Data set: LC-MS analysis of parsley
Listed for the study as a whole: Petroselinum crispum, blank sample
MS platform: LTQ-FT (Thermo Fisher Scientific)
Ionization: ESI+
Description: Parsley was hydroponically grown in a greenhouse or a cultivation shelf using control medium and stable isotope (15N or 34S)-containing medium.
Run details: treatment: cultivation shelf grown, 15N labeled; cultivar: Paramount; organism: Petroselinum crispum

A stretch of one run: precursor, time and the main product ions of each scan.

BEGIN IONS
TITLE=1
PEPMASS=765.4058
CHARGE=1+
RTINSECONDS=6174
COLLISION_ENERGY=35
225.229 103
321.251 62
351.251 158
365.235 178
374.825 68
379.409 95
393.338 999
394.284 281
395.335 63
411.654 63
433.398 72
435.397 169
445.387 119
463.378 245
464.507 77
473.685 69
491.430 95
492.520 67
501.310 90
503.445 135
504.364 62
519.441 142
521.517 260
537.286 148
545.475 97
569.497 63
595.371 99
597.398 100
613.408 554
614.390 357
615.924 76
661.499 67
689.433 761
690.584 317
747.578 381
748.559 162
END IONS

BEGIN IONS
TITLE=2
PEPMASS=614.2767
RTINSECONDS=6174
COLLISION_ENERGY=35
295.290 85
325.239 185
330.301 94
413.504 90
423.496 90
457.347 89
483.335 86
485.888 119
508.533 105
509.535 142
511.328 149
525.570 134
533.860 120
537.386 92
539.383 134
541.498 83
542.377 140
550.507 92
553.531 301
554.508 126
555.527 370
556.446 999
557.489 203
564.203 88
567.542 538
568.617 306
569.499 328
570.671 196
571.674 185
577.490 120
581.962 90
585.462 229
587.691 84
595.447 787
596.602 539
597.517 225
END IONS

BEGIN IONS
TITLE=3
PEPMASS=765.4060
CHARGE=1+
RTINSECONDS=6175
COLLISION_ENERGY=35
225.150 174
275.194 74
291.175 78
309.343 59
351.383 117
365.370 231
391.158 70
393.263 999
411.309 118
417.393 63
433.517 144
435.361 170
445.385 183
463.466 298
477.393 63
491.345 118
501.361 101
503.319 81
519.281 125
521.401 204
537.466 241
539.348 135
545.271 142
549.497 63
569.659 95
595.433 122
597.497 76
612.276 68
613.456 484
643.430 101
663.586 90
671.526 104
689.491 786
707.599 118
719.587 56
747.460 575
END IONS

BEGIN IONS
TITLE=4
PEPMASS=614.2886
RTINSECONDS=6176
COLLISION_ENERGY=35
282.185 123
351.337 100
353.097 91
361.448 97
367.142 83
371.294 140
396.841 144
411.778 113
481.527 151
483.330 220
495.658 109
499.451 126
504.497 84
507.391 93
525.149 159
528.570 85
539.335 133
542.534 121
550.412 106
551.518 104
553.311 473
554.403 140
555.447 604
556.352 435
564.375 98
567.538 449
568.461 165
569.568 477
570.464 214
571.459 123
577.356 100
581.808 164
585.537 242
595.476 999
596.516 298
597.533 113
END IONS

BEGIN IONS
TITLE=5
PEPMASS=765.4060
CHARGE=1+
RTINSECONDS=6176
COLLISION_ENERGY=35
275.199 72
277.212 96
357.306 78
365.391 209
375.401 85
376.418 70
393.256 999
394.319 438
411.478 67
413.421 84
419.377 110
434.293 71
463.422 343
464.488 140
491.409 105
492.679 68
503.528 118
504.588 95
520.359 70
521.352 67
525.624 96
537.567 79
538.475 167
546.492 118
569.651 85
595.510 146
596.416 104
613.435 477
614.363 236
637.487 86
662.517 80
672.154 78
689.486 537
690.531 382
747.592 575
748.620 320
END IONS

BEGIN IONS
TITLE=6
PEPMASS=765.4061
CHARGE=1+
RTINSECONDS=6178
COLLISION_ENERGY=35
225.060 193
269.122 94
295.332 88
347.315 90
373.444 105
379.236 92
391.283 242
392.800 265
393.454 999
419.739 159
435.488 191
444.937 277
463.374 188
501.538 179
519.529 134
521.469 465
537.430 205
545.520 151
551.753 128
557.398 154
569.557 91
593.439 116
595.581 211
613.446 588
643.537 95
647.563 217
661.793 110
663.312 89
671.440 155
687.343 95
688.670 276
689.571 967
719.736 102
737.615 120
746.909 390
747.749 534
END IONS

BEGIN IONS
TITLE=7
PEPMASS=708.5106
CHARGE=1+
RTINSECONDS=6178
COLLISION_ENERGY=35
254.008 40
292.068 49
302.057 62
369.455 50
385.311 123
437.416 71
459.691 126
491.464 65
496.510 62
499.475 43
503.457 51
521.334 64
539.154 111
559.277 51
560.340 41
568.369 46
570.489 53
573.621 85
592.297 40
595.746 59
610.439 52
611.371 117
612.323 68
621.021 42
623.706 81
625.670 55
631.706 87
647.521 97
648.816 122
658.457 55
665.704 54
666.915 88
677.433 72
689.659 280
690.594 999
694.711 52
END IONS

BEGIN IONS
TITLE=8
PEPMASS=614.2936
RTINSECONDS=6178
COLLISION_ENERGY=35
335.402 63
363.007 67
369.413 108
371.337 101
386.700 64
411.424 66
441.326 142
443.309 84
472.402 64
483.653 71
497.311 62
513.621 120
515.555 111
523.346 96
525.304 75
532.532 69
537.436 119
542.431 127
543.621 90
550.517 118
551.528 84
553.570 269
554.470 96
555.615 205
556.516 168
564.368 83
567.553 374
568.430 176
569.692 114
581.595 127
582.420 120
583.409 60
584.333 86
585.635 62
595.455 999
596.514 384
END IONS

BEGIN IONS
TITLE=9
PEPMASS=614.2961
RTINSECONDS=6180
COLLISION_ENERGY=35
269.112 78
284.716 94
339.163 80
356.740 68
362.289 82
378.244 89
385.298 80
393.374 109
407.472 77
413.440 92
427.280 155
483.893 154
485.305 108
511.462 140
513.383 90
514.423 124
515.627 67
525.270 118
539.387 86
542.081 105
553.398 557
554.426 116
555.378 250
556.548 81
557.489 82
567.513 296
568.424 260
569.659 277
570.525 79
581.460 109
582.393 83
583.094 120
583.745 71
585.587 171
595.546 999
596.555 372
END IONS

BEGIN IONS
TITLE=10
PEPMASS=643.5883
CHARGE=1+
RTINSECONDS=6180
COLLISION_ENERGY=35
282.281 59
285.347 60
309.292 62
327.273 93
410.920 55
415.354 159
443.531 68
453.493 90
455.387 82
459.680 55
473.432 78
488.710 61
491.181 124
501.662 78
527.568 115
529.947 61
543.617 61
545.579 65
550.794 57
555.651 58
567.463 136
569.524 129
571.810 115
581.430 144
583.670 171
585.518 493
593.336 81
596.940 195
597.591 64
599.665 450
607.494 106
616.400 64
624.652 408
625.534 999
626.593 107
634.273 55
END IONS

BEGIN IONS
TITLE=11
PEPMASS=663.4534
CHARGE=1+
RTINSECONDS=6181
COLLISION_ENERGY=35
495.416 55
497.784 405
498.772 90
517.850 72
532.528 59
551.331 481
575.601 181
602.976 62
605.747 53
607.416 999
619.692 58
621.526 46
627.347 104
644.544 89
645.623 234
653.778 48
655.093 57
END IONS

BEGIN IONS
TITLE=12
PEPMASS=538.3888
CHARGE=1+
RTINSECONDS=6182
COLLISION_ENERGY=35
224.209 53
225.237 230
249.039 114
269.853 83
286.049 114
304.306 65
327.403 57
343.315 65
349.310 118
351.433 94
382.791 159
388.043 63
397.293 84
398.467 88
400.424 77
412.370 113
419.274 72
421.064 94
424.476 135
425.362 57
434.336 119
451.719 91
454.440 105
476.393 187
477.539 231
479.496 257
481.755 83
483.542 310
492.239 149
493.409 160
496.721 161
510.450 131
519.483 999
520.529 616
522.769 93
528.652 117
END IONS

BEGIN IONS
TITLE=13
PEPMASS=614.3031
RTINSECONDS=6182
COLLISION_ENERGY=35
303.072 74
372.124 79
395.185 72
425.438 148
439.495 78
445.447 67
461.182 69
472.498 99
483.237 185
487.422 93
497.505 186
509.478 159
511.737 70
514.403 301
525.505 90
533.460 68
539.393 77
541.247 65
543.471 76
552.255 78
553.420 339
554.372 130
555.587 253
557.423 85
567.597 470
568.707 191
569.536 197
577.437 148
578.491 69
582.277 106
583.555 73
584.409 132
585.611 154
595.530 999
596.606 420
597.546 97
END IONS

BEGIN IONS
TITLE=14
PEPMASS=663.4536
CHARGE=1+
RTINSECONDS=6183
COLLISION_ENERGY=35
341.159 43
451.198 51
468.450 51
493.372 49
495.335 63
497.835 202
498.748 88
515.654 61
531.935 92
532.660 73
543.539 65
547.564 50
551.419 495
575.516 470
599.823 43
603.503 49
604.545 60
605.703 61
606.904 281
607.569 999
619.356 80
621.452 62
632.991 42
635.632 79
644.593 237
645.588 512
653.852 49
END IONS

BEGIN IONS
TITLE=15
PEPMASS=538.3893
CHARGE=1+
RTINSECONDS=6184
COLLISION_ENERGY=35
207.225 43
209.152 48
281.323 999
367.437 44
493.598 45
502.944 54
519.528 349
520.600 293
END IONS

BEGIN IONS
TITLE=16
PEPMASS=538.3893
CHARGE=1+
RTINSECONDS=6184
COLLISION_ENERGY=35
211.847 74
253.109 57
267.058 74
282.286 729
283.333 145
302.302 62
309.254 86
313.164 100
325.382 76
357.115 61
371.380 63
376.121 67
385.262 80
387.325 73
395.371 185
407.287 105
411.345 77
437.484 79
439.515 72
451.345 282
455.476 84
464.557 73
469.554 67
479.476 301
481.352 348
483.383 80
496.476 67
500.155 61
503.534 178
504.359 80
507.135 188
507.802 75
510.998 96
520.631 953
521.509 999
522.556 69
END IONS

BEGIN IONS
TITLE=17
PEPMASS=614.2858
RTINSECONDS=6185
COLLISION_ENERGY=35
306.112 67
319.287 70
379.215 63
403.264 57
418.377 65
431.741 71
451.305 56
469.331 85
497.512 89
499.492 116
500.361 69
501.268 60
509.754 68
513.596 62
514.391 168
515.315 66
521.846 116
525.502 161
529.585 60
533.491 162
537.605 63
539.516 112
541.794 113
542.566 140
553.734 227
555.514 63
556.642 109
557.617 76
567.561 344
568.606 190
569.678 93
571.581 69
583.604 74
585.619 111
595.489 999
596.454 348
END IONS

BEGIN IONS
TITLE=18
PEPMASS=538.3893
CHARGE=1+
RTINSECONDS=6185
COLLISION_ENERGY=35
174.180 42
267.991 40
281.330 999
299.265 363
315.320 66
331.677 62
379.192 47
479.584 73
481.224 68
482.510 44
494.273 80
502.468 55
508.481 58
510.313 106
519.581 206
520.465 510
521.521 89
528.709 88
END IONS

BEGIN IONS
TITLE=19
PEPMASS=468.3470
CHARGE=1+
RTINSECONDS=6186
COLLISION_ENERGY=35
391.394 173
423.379 999
END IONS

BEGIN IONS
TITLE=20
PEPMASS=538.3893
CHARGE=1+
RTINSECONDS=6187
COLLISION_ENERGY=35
195.935 75
270.303 65
274.951 80
277.340 52
281.344 622
282.350 702
301.374 112
311.334 149
349.383 102
351.297 49
353.391 55
370.374 55
379.222 66
409.325 67
423.344 94
435.497 49
436.180 67
439.483 191
447.122 89
459.086 49
467.472 63
477.207 270
479.472 198
481.410 292
483.337 117
489.755 86
493.368 102
494.434 113
495.378 75
507.446 206
510.663 84
511.448 78
518.948 57
520.593 618
521.550 999
523.366 61
END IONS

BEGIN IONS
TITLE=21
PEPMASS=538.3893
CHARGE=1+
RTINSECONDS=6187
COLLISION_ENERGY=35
261.045 50
281.352 999
299.322 294
321.239 58
453.425 54
468.214 41
476.330 59
477.198 86
480.509 55
486.826 53
495.203 68
501.477 68
519.503 182
520.643 234
521.567 71
END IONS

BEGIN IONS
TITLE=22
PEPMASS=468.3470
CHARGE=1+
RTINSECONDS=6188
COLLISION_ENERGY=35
391.433 183
423.381 999
END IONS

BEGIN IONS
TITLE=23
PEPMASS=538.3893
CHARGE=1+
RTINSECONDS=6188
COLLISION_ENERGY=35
162.902 104
269.169 83
289.267 70
300.110 182
300.898 82
309.249 81
311.125 139
339.244 72
340.917 110
355.297 144
364.104 67
367.143 138
367.758 99
370.426 73
383.304 145
394.296 126
407.216 68
409.203 127
412.413 173
413.492 150
417.488 177
418.440 131
421.363 179
441.509 96
456.439 68
477.394 257
479.512 153
481.323 393
493.398 514
496.730 82
497.520 121
507.443 281
510.522 69
511.383 135
520.482 400
521.484 999
END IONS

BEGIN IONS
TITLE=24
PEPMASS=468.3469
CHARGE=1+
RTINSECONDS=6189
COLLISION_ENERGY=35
391.383 165
423.358 999
END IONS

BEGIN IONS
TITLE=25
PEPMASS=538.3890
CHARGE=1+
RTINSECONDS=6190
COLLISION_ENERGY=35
177.202 130
256.229 71
269.265 67
274.928 69
285.226 113
302.082 84
310.102 74
313.339 104
326.318 84
330.183 94
372.346 72
392.306 87
397.483 72
398.363 106
408.248 59
416.171 63
425.500 71
438.495 101
453.522 147
455.832 104
463.389 187
464.409 85
465.428 91
466.337 189
468.062 118
468.677 113
477.932 177
479.188 185
480.495 58
491.388 103
494.870 156
501.773 229
503.873 61
509.600 389
519.581 999
520.560 734
END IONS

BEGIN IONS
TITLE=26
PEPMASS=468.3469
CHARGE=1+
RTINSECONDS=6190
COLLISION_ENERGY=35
391.346 163
392.419 80
423.389 999
424.399 482
END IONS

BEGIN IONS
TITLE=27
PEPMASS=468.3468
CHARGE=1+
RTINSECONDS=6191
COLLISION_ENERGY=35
391.402 173
423.383 999
END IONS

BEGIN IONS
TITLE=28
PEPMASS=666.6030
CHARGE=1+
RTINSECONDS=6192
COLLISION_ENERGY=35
272.297 55
279.296 62
281.087 41
310.262 44
367.271 70
404.685 151
410.668 119
424.816 91
436.293 50
440.529 50
442.519 58
448.421 113
450.268 42
456.779 116
462.370 64
498.521 42
508.333 95
512.667 213
533.519 62
549.558 43
554.326 95
578.473 138
592.265 262
593.041 80
596.523 135
607.019 60
608.504 87
610.539 373
620.776 102
622.632 57
629.645 46
631.485 108
647.855 279
648.760 999
657.085 236
END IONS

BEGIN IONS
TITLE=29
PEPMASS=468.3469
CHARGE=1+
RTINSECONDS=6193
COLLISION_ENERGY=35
391.336 171
423.396 999
END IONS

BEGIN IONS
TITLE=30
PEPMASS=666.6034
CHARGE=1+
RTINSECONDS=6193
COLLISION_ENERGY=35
307.200 206
309.983 241
325.281 175
327.131 231
330.984 204
336.415 329
409.738 221
412.197 239
421.132 319
427.918 382
500.369 462
506.824 238
521.749 216
535.753 204
536.452 245
541.650 193
553.380 228
554.436 240
561.761 465
576.570 192
596.631 218
607.402 172
610.439 934
612.395 282
617.559 200
620.660 614
624.694 320
625.340 326
626.079 204
631.815 308
635.638 291
637.928 224
639.351 351
647.811 999
648.719 526
650.038 277
END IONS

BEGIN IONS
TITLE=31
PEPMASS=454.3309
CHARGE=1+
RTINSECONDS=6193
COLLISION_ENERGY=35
391.301 147
408.391 44
423.409 999
END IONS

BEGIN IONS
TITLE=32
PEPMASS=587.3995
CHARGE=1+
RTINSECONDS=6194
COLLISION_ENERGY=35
249.285 62
283.231 63
327.279 113
344.277 118
345.245 175
356.388 67
357.281 375
367.400 57
384.452 61
389.703 62
393.446 89
418.820 62
457.801 135
473.413 129
483.551 57
485.555 186
487.568 86
500.683 63
501.547 274
509.621 67
513.501 74
525.437 228
526.497 453
527.736 212
529.547 248
530.705 119
536.775 54
541.705 168
542.609 60
543.611 104
545.695 67
553.773 76
555.538 147
559.600 154
568.482 339
569.512 999
END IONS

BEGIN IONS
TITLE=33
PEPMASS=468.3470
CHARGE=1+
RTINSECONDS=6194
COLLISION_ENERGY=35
391.322 165
423.397 999
END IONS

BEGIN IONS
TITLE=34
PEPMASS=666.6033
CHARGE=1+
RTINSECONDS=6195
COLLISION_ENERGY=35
368.387 41
380.854 43
388.372 66
406.841 47
425.241 67
451.681 71
478.185 163
496.442 47
497.136 140
499.682 153
509.497 86
514.652 50
523.395 190
540.723 85
541.521 56
546.343 98
551.073 91
554.244 120
569.534 128
576.679 83
579.170 310
585.468 72
588.544 40
594.792 138
605.271 208
609.166 163
610.483 115
616.659 78
618.742 81
620.562 102
621.903 68
622.995 74
646.414 55
647.708 198
648.677 999
649.729 84
END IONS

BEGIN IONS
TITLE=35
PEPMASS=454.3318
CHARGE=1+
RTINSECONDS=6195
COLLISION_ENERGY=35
391.268 161
408.247 211
423.335 999
END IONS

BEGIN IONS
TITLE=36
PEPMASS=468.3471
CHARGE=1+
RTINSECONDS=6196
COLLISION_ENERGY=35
391.436 182
423.383 999
END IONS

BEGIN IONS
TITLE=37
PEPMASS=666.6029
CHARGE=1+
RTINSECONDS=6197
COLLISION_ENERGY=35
311.389 144
400.316 147
408.268 107
414.486 103
441.704 197
465.443 201
468.492 174
477.261 154
485.410 268
498.239 150
504.432 190
509.503 180
519.579 347
523.380 206
525.609 177
531.675 103
535.870 213
538.409 173
549.644 199
553.446 121
554.652 477
576.495 132
591.554 154
592.443 100
594.730 107
596.420 245
603.717 162
606.920 203
608.545 500
610.228 104
624.001 103
625.802 235
637.860 207
647.775 916
648.782 999
650.133 298
END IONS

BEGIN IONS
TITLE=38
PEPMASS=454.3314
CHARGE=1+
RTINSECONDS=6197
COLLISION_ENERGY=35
391.414 144
408.254 341
409.390 79
423.349 999
END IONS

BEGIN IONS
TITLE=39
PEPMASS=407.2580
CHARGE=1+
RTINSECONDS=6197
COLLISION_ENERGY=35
159.157 106
161.057 167
163.156 182
177.143 64
183.183 59
199.143 82
201.187 85
209.153 65
211.192 86
213.236 89
227.082 153
229.127 347
239.154 68
241.184 130
247.230 189
249.218 80
253.135 61
255.126 138
267.164 58
271.160 78
275.199 139
285.279 186
287.324 69
297.256 102
299.221 780
313.330 548
315.322 78
323.232 138
337.277 76
343.293 65
347.283 66
351.327 147
363.353 107
365.430 58
379.316 559
389.329 999
END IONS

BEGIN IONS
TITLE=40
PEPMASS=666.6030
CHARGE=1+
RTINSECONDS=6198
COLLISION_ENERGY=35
204.104 106
293.866 190
323.237 61
336.375 83
340.111 70
375.212 95
396.469 154
412.691 126
424.274 93
436.314 101
450.506 144
453.284 67
469.309 73
493.425 124
514.492 95
528.335 136
535.333 135
554.455 324
569.176 69
584.088 81
592.133 122
604.424 162
605.589 168
606.644 108
607.735 91
608.796 71
610.562 289
616.041 80
620.258 149
623.013 129
624.768 63
629.963 70
630.704 83
638.151 172
639.629 71
648.410 999
END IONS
